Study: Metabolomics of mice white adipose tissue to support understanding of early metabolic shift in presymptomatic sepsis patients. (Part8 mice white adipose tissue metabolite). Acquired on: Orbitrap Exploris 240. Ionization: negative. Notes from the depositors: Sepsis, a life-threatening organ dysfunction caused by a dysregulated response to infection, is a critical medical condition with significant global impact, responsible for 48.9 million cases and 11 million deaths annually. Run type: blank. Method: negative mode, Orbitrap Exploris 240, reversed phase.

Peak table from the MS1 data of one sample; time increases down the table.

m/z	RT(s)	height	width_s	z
240.872	409	8.5e4	93	-
318.798	409	6.1e4	86	-
305.871	409	2.8e4	7	-
195.837	409	2.5e4	43	-
365.884	409	2.4e4	15	-
271.064	410	5.6e4	3	-
377.041	410	4.7e4	4	-
667.704	410	2.6e4	21	-
367.013	411	5.2e4	3	-
130.875	411	4.3e4	36	-
247.902	411	3.0e4	11	-
236.979	411	1.0e5	4	-
191.932	412	3.4e4	38	-
257.906	412	3.3e4	44	-
133.904	412	2.7e4	76	-
318.872	412	2.5e4	13	-
261.900	413	3.2e4	37	-
187.842	413	4.6e4	30	-
271.835	413	3.1e4	42	-
243.135	414	6.2e4	3	-
289.895	414	4.2e4	47	-
168.876	414	2.8e4	24	-
247.877	414	2.7e4	25	-
172.894	414	2.7e4	21	-
212.864	414	2.6e4	37	-
141.868	415	6.4e4	88	-
265.877	415	4.1e4	33	-
102.934	415	5.3e4	11	-
143.865	415	3.8e4	77	-
227.879	415	2.5e4	18	-
193.858	416	5.2e4	66	-
281.903	416	4.0e4	14	-
214.867	417	7.5e4	44	-
219.950	417	3.6e4	7	-
180.905	417	3.5e4	49	-
274.166	417	3.0e4	3	-
384.175	417	4.4e4	3	-
94.917	417	3.0e4	28	-
466.748	417	2.8e4	17	-
333.178	418	3.5e4	3	-
606.735	419	2.8e4	31	-
171.066	420	8.2e4	3	-
394.903	420	3.4e4	15	-
199.043	421	5.7e4	3	-
256.867	421	3.9e4	27	-
200.859	421	3.0e4	9	-
180.989	421	9.8e4	3	-
206.855	421	4.6e4	26	-
377.912	423	5.0e4	3	-
243.124	423	3.9e4	3	-
219.950	423	3.1e4	3	-
187.097	423	2.8e4	3	-
288.936	423	2.5e4	35	-
182.989	423	7.7e4	9	-
150.876	423	7.7e4	68	-
324.007	423	7.5e4	3	-
334.036	423	5.2e4	3	-
387.940	423	4.4e4	3	-
210.879	423	2.9e4	5	-
237.873	423	2.5e4	29	-
102.933	424	4.5e4	5	-
285.080	425	6.1e4	4	-
204.018	425	3.0e4	25	-
227.902	425	2.6e4	19	-
267.934	425	2.6e4	25	-
525.808	425	2.6e4	74	-
230.986	426	8.8e4	3	-
83.931	426	2.9e4	7	-
159.897	427	8.4e4	72	-
261.134	427	7.7e4	3	-
227.093	427	7.6e4	3	-
219.951	427	4.3e4	5	-
88.933	427	2.9e4	11	-
330.827	427	3.0e4	67	-
333.865	427	2.5e4	9	-
94.917	427	2.5e4	19	-
204.897	428	4.4e4	51	-
270.971	429	5.2e4	48	-
213.015	429	4.1e4	5	-
604.792	429	3.2e4	37	-
102.934	429	5.3e4	5	-
266.896	429	2.8e4	36	-
624.754	429	2.6e4	7	-
219.951	430	3.6e4	11	-
430.021	431	2.6e4	5	-
525.773	431	2.4e4	7	-
246.965	431	2.5e4	3	-
247.902	431	2.4e4	21	-
214.926	432	3.1e4	21	-
216.870	432	2.5e4	8	-
102.933	433	5.4e4	3	-
179.903	433	3.3e4	97	-
294.982	435	5.6e4	3	-
167.108	435	5.0e4	4	-
235.995	435	3.3e4	3	-
185.082	435	1.1e5	5	-
103.040	435	2.6e4	21	-
249.032	436	9.0e4	3	-
171.066	436	3.0e4	12	-
305.012	436	2.9e4	3	-
466.748	436	2.5e4	11	-
101.934	437	1.2e5	29	-
287.022	437	7.6e4	3	-
299.096	437	6.0e4	3	-
328.026	437	4.3e4	3	-
311.962	437	4.2e4	3	-
243.124	437	3.6e4	5	-
165.894	437	2.6e4	5	-
125.097	437	1.2e5	3	-
329.927	437	9.4e4	3	-
241.039	437	8.5e4	3	-
209.080	437	7.4e4	3	-
321.991	437	6.3e4	3	-
318.041	437	3.6e4	7	-
355.010	437	3.5e4	3	-
477.778	437	2.7e4	17	-
230.986	438	3.7e4	3	-
75.009	439	2.9e4	53	-
362.031	439	7.9e4	3	-
255.070	439	5.8e4	3	-
340.019	439	5.2e4	3	-
301.006	439	5.0e4	3	-
271.166	439	4.5e4	3	-
84.991	439	2.4e4	9	-
145.087	440	4.5e4	4	-
205.035	441	2.4e4	24	-
303.145	441	5.3e4	3	-
318.872	442	3.0e4	21	-
102.934	443	5.5e4	12	-
357.196	443	1.1e5	3	-
255.062	443	1.0e5	3	-
532.789	443	2.8e4	27	-
93.909	444	2.4e4	13	-
152.978	445	4.0e4	49	-
256.921	445	3.2e4	38	-
219.951	446	4.7e4	13	-
175.961	446	2.7e4	5	-
147.947	447	4.4e4	32	-
405.925	447	5.8e4	3	-
598.779	447	2.8e4	27	-
227.902	447	2.6e4	5	-
431.030	448	6.8e4	3	-
313.112	448	3.4e4	3	-
160.976	448	3.2e4	56	-
386.860	448	2.8e4	37	-
84.991	448	2.5e4	13	-
152.035	449	3.8e4	3	-
102.957	449	3.6e4	96	-
508.874	449	2.7e4	24	-
610.734	449	2.5e4	5	-
417.851	450	2.8e4	12	-
171.947	451	3.4e4	33	-
219.951	451	3.9e4	3	-
538.826	451	2.7e4	29	-
316.875	452	7.6e4	87	-
185.118	453	6.8e4	3	-
269.085	453	4.2e4	3	-
186.934	453	3.0e4	43	-
294.065	453	7.6e4	3	-
384.861	453	6.8e4	70	-
429.970	453	2.6e4	6	-
530.792	454	5.1e4	65	-
511.819	454	3.5e4	30	-
285.909	454	2.6e4	4	-
417.213	455	4.5e4	3	-
173.118	455	2.6e4	4	-
152.035	455	8.7e4	3	-
348.839	455	2.8e4	31	-
464.880	455	2.7e4	18	-
316.948	456	8.2e4	89	-
203.074	456	2.9e4	3	-
477.779	457	3.2e4	15	-
102.934	457	5.9e4	7	-
494.816	457	2.7e4	35	-
263.866	457	2.6e4	5	-
212.921	458	2.5e4	5	-
221.082	459	6.1e4	3	-
239.129	459	8.2e4	4	-
241.145	459	3.7e4	4	-
399.977	459	3.5e4	15	-
483.792	459	2.6e4	14	-
464.803	460	5.0e4	74	-
251.938	460	3.0e4	9	-
305.861	460	2.9e4	49	-
392.894	460	2.9e4	24	-
417.850	460	2.8e4	18	-
262.859	460	2.8e4	5	-
216.871	460	2.5e4	5	-
431.229	461	1.0e5	3	-
598.854	461	4.0e4	22	-
179.903	461	2.8e4	10	-
202.929	461	2.5e4	23	-
209.919	461	3.2e4	4	-
329.085	462	7.1e4	3	-
219.951	462	6.9e4	11	-
102.934	462	6.3e4	3	-
539.825	462	3.1e4	13	-
390.872	462	2.8e4	17	-
598.780	463	2.7e4	10	-
385.163	463	2.4e4	5	-
199.134	463	9.8e4	3	-
423.076	463	6.6e4	3	-
366.054	463	6.3e4	3	-
413.046	463	5.0e4	3	-
131.944	463	3.4e4	37	-
100.953	463	3.1e4	12	-
344.864	463	2.6e4	26	-
297.047	464	1.1e5	3	-
173.118	464	6.6e4	3	-
141.936	464	3.8e4	16	-
426.952	464	3.1e4	3	-
305.910	464	2.9e4	12	-
679.704	464	2.6e4	5	-
325.907	464	3.9e4	39	-
474.781	464	3.8e4	53	-
439.837	464	2.9e4	18	-
312.172	464	2.8e4	7	-
160.893	464	2.8e4	27	-
416.208	465	1.1e5	3	-
102.934	465	7.7e4	4	-
348.220	465	5.3e4	3	-
616.768	465	3.5e4	10	-
738.767	465	3.2e4	23	-
475.780	465	2.5e4	24	-
686.752	466	8.9e4	87	-
198.932	466	4.2e4	23	-
237.931	466	4.1e4	24	-
617.768	466	3.9e4	21	-
672.780	466	3.9e4	6	-
744.783	466	3.1e4	7	-
327.164	466	5.2e4	4	-
544.819	466	4.5e4	66	-
519.779	466	3.5e4	32	-
302.874	466	2.7e4	15	-
253.145	467	8.5e4	3	-
324.908	467	3.1e4	38	-
407.878	467	3.1e4	7	-
622.761	468	6.7e4	58	-
380.922	468	3.3e4	22	-
187.889	468	2.5e4	15	-
462.805	468	9.8e4	106	-
175.962	468	3.9e4	17	-
507.876	468	3.2e4	31	-
214.926	468	3.1e4	31	-
621.766	468	2.7e4	10	-
217.872	468	2.7e4	6	-
173.118	469	4.9e4	3	-
477.779	469	3.5e4	9	-
381.987	470	8.9e4	3	-
309.172	470	4.3e4	4	-
189.940	470	3.6e4	63	-
147.942	470	3.3e4	49	-
270.971	470	3.2e4	20	-
464.879	470	2.9e4	7	-
141.868	470	2.8e4	9	-
676.797	470	8.0e4	32	-
413.218	470	7.6e4	3	-
538.826	470	3.9e4	15	-
269.877	470	3.8e4	13	-
266.896	470	3.3e4	19	-
262.858	470	3.1e4	5	-
114.949	470	3.1e4	9	-
176.949	470	2.8e4	3	-
355.850	470	2.6e4	20	-
229.145	471	1.0e5	3	-
121.905	471	5.7e4	24	-
83.931	471	4.0e4	19	-
184.856	471	3.9e4	22	-
556.817	471	3.1e4	28	-
256.868	471	2.8e4	21	-
557.814	471	2.5e4	11	-
778.711	472	3.6e4	13	-
394.818	472	3.4e4	30	-
216.870	472	3.0e4	8	-
539.825	472	3.0e4	7	-
386.859	472	2.7e4	10	-
209.929	472	2.5e4	9	-
227.129	472	8.8e4	3	-
102.934	472	8.0e4	3	-
610.810	472	6.6e4	47	-
530.867	472	6.2e4	86	-
162.893	472	6.1e4	17	-
384.935	472	4.9e4	78	-
393.894	472	4.5e4	39	-
132.923	472	3.7e4	5	-
171.886	472	3.3e4	5	-
186.114	472	3.2e4	6	-
330.899	472	3.0e4	28	-
223.901	473	9.6e4	22	-
305.860	473	3.6e4	9	-
224.909	473	3.3e4	30	-
165.844	473	3.3e4	12	-
497.850	473	3.1e4	22	-
320.833	473	3.1e4	11	-
403.850	473	2.9e4	20	-
288.937	473	2.9e4	5	-
159.008	473	2.6e4	13	-
228.897	473	2.5e4	10	-
315.181	474	7.7e4	3	-
754.740	474	6.2e4	26	-
204.018	474	4.3e4	15	-
657.749	474	4.2e4	26	-
306.908	474	4.2e4	7	-
452.923	474	3.8e4	40	-
160.893	474	3.6e4	5	-
398.887	474	3.5e4	24	-
392.894	474	3.1e4	7	-
471.837	474	7.2e4	81	-
339.807	474	6.6e4	57	-
250.884	474	5.2e4	7	-
514.894	474	4.6e4	59	-
209.918	474	4.0e4	7	-
660.824	474	3.7e4	24	-
692.744	474	3.6e4	7	-
218.952	474	3.0e4	5	-
100.953	474	2.9e4	10	-
822.726	474	2.8e4	5	-
688.752	475	7.4e4	51	-
219.949	475	6.4e4	5	-
278.890	475	3.8e4	73	-
271.874	475	3.1e4	11	-
679.705	475	2.9e4	5	-
223.951	475	2.6e4	10	-
347.841	475	2.5e4	5	-
598.854	476	5.6e4	6	-
341.179	476	4.2e4	5	-
283.856	476	4.0e4	18	-
327.906	476	3.8e4	18	-
237.873	476	2.6e4	9	-
136.906	476	2.6e4	16	-
180.906	476	6.1e4	19	-
281.902	476	5.8e4	15	-
200.859	476	5.4e4	3	-
212.921	476	4.2e4	17	-
385.163	476	3.8e4	3	-
472.812	476	2.9e4	4	-
158.939	477	3.6e4	46	-
256.921	477	3.4e4	16	-
602.765	477	3.2e4	8	-
203.087	478	9.9e4	4	-
416.045	478	7.9e4	3	-
383.146	478	5.6e4	3	-
463.890	478	4.4e4	6	-
498.055	478	4.0e4	3	-
665.054	478	4.0e4	3	-
305.870	478	3.7e4	16	-
302.874	478	3.7e4	5	-
343.893	478	3.6e4	61	-
126.905	478	3.5e4	16	-
483.792	478	3.4e4	21	-
355.849	478	3.4e4	5	-
134.988	478	2.8e4	7	-
239.067	478	1.2e5	4	-
496.057	478	1.1e5	3	-
422.104	478	1.1e5	3	-
675.007	478	1.1e5	3	-
455.089	478	1.1e5	3	-
607.019	478	1.0e5	3	-
422.034	478	1.0e5	3	-
180.067	478	9.7e4	2	-
383.072	478	9.1e4	3	-
223.134	478	7.4e4	3	-
309.172	478	6.4e4	8	-
574.073	478	5.8e4	3	-
437.096	478	5.1e4	3	-
677.007	478	5.1e4	3	-
203.074	478	4.2e4	7	-
678.797	478	3.9e4	45	-
174.951	478	3.9e4	18	-
517.779	478	3.9e4	103	-
171.947	478	3.3e4	13	-
576.862	478	2.5e4	14	-
624.754	479	5.1e4	69	-
257.919	479	5.1e4	26	-
406.862	479	3.5e4	10	-
488.808	479	2.9e4	17	-
94.917	479	2.8e4	8	-
435.206	480	8.7e4	3	-
102.934	480	8.3e4	5	-
790.695	480	2.8e4	10	-
223.901	480	9.2e4	6	-
327.831	480	5.1e4	68	-
468.816	480	3.4e4	16	-
147.947	480	3.2e4	14	-
321.872	480	3.1e4	9	-
495.791	480	2.5e4	5	-
219.950	481	8.2e4	24	-
191.860	481	6.2e4	62	-
207.968	481	5.9e4	62	-
241.914	481	5.8e4	8	-
200.859	481	5.3e4	3	-
474.192	481	4.8e4	24	-
187.889	481	3.7e4	45	-
197.939	481	3.2e4	7	-
473.996	482	5.6e4	9	-
616.768	482	4.4e4	5	-
348.839	482	4.0e4	9	-
414.851	482	3.4e4	34	-
136.984	482	2.9e4	18	-
100.954	482	3.9e4	3	-
